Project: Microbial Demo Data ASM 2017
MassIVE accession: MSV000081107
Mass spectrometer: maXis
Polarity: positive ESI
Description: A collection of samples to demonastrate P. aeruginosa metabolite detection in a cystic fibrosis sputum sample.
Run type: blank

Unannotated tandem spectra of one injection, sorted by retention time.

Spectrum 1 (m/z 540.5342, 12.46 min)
83.0864 24
134.0192 23
135.0036 100
153.9371 19
168.9211 24
256.2618 52
257.2599 25
258.2857 21
270.9761 24
282.2804 37
283.2609 81
283.2827 39
284.2690 22
284.3019 47
299.3056 38
311.2964 40
312.9064 21
324.0207 22
417.2049 20
475.9108 25
521.2650 19
540.5323 50

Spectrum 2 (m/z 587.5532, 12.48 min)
65.0966 11
83.0851 9
90.9780 13
135.0009 19
149.0372 11
158.9637 15
162.0545 16
176.0715 25
177.0770 10
217.2430 9
218.9193 10
232.9893 10
256.9084 15
270.9759 10
274.6929 11
286.9888 11
324.8964 9
444.3453 9
533.0073 13
556.4931 10
585.7466 9
587.5490 100

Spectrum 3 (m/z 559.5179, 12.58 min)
135.0016 12
142.0294 10
149.1360 11
160.0370 9
162.0511 27
162.9904 10
167.0636 10
190.9702 9
212.1011 12
216.9244 11
226.9490 18
242.2732 9
255.9935 10
269.9839 11
271.1120 9
286.9478 10
287.9547 10
322.9592 11
343.2166 10
473.2739 11
515.3163 12
559.5151 100

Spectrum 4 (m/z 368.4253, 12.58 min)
82.9434 11
132.9834 5
135.0049 10
152.0684 11
184.8876 7
205.1924 7
235.0775 8
248.8274 8
256.2639 6
283.9510 7
286.9167 5
301.1199 11
306.1880 6
313.1741 6
313.3254 10
316.0585 6
323.9674 8
324.3280 25
325.2533 6
325.3204 8
352.3849 7
368.4221 100

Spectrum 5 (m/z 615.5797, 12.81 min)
58.9211 14
87.0412 14
135.0036 18
158.9730 12
162.0579 12
176.0636 13
191.1023 16
200.9546 12
216.9255 23
218.9184 15
226.9488 39
242.9268 18
332.0397 16
337.1013 13
343.0218 13
363.0140 12
504.9832 12
559.5293 13
568.0493 12
589.4163 12
613.5341 18
615.5806 100

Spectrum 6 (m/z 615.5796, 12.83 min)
55.0513 14
87.0411 10
87.0578 13
120.9861 9
135.0000 16
157.0382 8
176.0855 10
218.9122 9
272.9776 8
276.8770 7
302.1902 7
313.8392 7
379.2043 9
420.8840 8
455.3433 7
505.7154 7
547.0063 10
551.9879 8
582.3804 9
606.1007 9
613.5430 8
615.5776 100

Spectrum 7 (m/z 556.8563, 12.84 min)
87.0433 32
107.9677 34
135.0069 68
158.9724 35
162.0450 34
195.1021 34
216.9489 34
217.9251 39
224.9865 42
226.9481 100
247.8561 39
249.9480 33
255.2306 33
256.9007 39
282.8198 38
283.2847 35
296.8951 43
327.1920 36
422.2351 44
480.2318 39
554.3624 32
554.5504 37

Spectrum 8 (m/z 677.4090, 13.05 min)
106.9624 13
134.9996 27
176.0675 20
216.9182 25
270.9775 31
440.2012 15
495.2703 60
496.2583 29
496.2900 14
524.8679 18
541.6463 16
551.3301 93
551.3959 27
551.4266 15
552.3259 17
607.3865 100
608.4030 40
637.5138 14
663.4582 61
663.9691 13
664.4570 20
677.4108 65

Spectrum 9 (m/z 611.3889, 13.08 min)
87.0414 83
135.0024 57
158.9615 100
174.9379 60
189.0445 58
226.9555 67
243.1351 63
268.7972 62
270.9758 92
283.8449 57
292.2220 59
299.3161 80
300.3096 61
327.3336 58
336.9197 56
372.9412 59
405.9109 59
427.2722 77
474.9595 72
475.0505 60
565.5760 86
609.4926 70

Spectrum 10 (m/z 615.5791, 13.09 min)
103.0489 4
107.9842 5
135.0030 4
150.9818 5
158.0162 5
169.8967 6
175.0360 4
176.0603 6
208.9425 5
216.9190 6
222.1773 5
226.9527 4
270.9874 5
307.0092 4
324.9089 4
344.8829 4
378.9022 5
437.2349 5
582.3801 5
611.8795 5
613.5820 5
615.5797 100

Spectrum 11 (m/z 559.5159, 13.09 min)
61.0456 15
90.9766 10
132.9836 11
134.0238 9
135.0037 13
162.0499 11
163.0613 11
176.0612 50
182.9840 12
200.9570 12
200.9824 10
216.9181 25
216.9359 12
226.9529 33
261.1398 11
283.2644 10
286.0348 11
298.0332 13
317.1901 9
513.4742 10
540.8628 10
559.5139 100

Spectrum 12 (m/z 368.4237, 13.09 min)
114.1218 16
132.9833 12
134.0584 11
149.1310 11
162.0500 16
176.0628 14
183.0943 9
184.1638 9
184.8865 31
185.8781 6
202.9742 11
215.1255 9
253.1418 10
267.2663 11
310.1871 8
324.3282 18
325.3296 11
332.0825 8
356.2087 6
368.4253 100

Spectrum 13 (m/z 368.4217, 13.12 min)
124.0863 14
135.0011 10
172.9859 9
174.0150 14
176.0744 13
184.1714 13
184.8877 13
222.1531 12
261.1264 7
271.1635 8
299.0733 10
314.1589 6
324.3237 25
325.3275 9
339.0591 11
342.1335 14
366.3760 7
368.4215 100

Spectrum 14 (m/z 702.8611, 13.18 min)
90.9795 13
133.0683 12
135.0108 12
143.0120 13
158.9626 35
195.0050 11
205.0671 10
216.9203 11
226.9516 100
294.9357 16
298.0216 17
325.2737 17
327.2821 12
339.2799 16
362.9209 30
403.7415 12
429.0188 10
430.9125 16
561.5294 12
565.5546 12
577.5149 10
698.9734 12

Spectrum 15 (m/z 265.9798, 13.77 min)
66.0346 19
82.9795 10
84.9578 21
86.9723 13
87.0205 15
98.9758 28
112.9907 31
116.9916 11
118.9219 12
121.0121 13
131.0000 100
136.0566 10
143.8712 10
148.0864 11
149.0109 56
156.9558 14
167.0181 12
177.0018 12
190.9506 12
208.9452 11
209.0946 12
262.8192 10
